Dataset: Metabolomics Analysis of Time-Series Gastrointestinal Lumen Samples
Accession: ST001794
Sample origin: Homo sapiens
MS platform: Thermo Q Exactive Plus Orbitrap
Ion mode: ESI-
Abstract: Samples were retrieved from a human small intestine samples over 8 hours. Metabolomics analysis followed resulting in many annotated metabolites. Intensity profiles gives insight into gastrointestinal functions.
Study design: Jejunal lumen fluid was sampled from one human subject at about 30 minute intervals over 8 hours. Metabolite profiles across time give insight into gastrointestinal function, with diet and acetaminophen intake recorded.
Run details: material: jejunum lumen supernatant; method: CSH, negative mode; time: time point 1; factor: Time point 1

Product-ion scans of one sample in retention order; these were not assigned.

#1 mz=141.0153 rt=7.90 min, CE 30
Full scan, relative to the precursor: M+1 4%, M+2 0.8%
84.3421 (100), 87.0225 (65)

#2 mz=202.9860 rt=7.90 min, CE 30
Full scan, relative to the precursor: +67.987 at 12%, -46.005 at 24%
132.9808 (6), 160.9753 (47), 174.9910 (100), 202.9865 (37)

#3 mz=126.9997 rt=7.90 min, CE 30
96.2975 (100)

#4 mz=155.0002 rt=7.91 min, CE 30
72.9914 (100), 81.8902 (17), 112.0365 (15)

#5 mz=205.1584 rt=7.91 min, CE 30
78.0707 (1), 155.1027 (1), 162.8920 (1), 205.1587 (100)

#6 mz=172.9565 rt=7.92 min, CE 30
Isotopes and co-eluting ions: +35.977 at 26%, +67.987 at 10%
154.9458 (100), 172.9565 (22)

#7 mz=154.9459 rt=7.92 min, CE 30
72.9739 (2), 72.9914 (9), 154.9459 (100)

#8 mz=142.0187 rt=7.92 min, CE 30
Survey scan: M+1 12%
70.8525 (74), 73.4063 (100), 116.7200 (86)

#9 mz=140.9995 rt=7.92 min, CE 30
98.9150 (76), 113.6354 (100)

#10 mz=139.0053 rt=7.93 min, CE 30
96.9585 (100), 139.0058 (23)

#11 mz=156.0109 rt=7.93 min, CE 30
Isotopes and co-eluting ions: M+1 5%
92.0490 (46), 156.0109 (100)

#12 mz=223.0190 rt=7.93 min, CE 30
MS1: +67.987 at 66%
141.0153 (100)
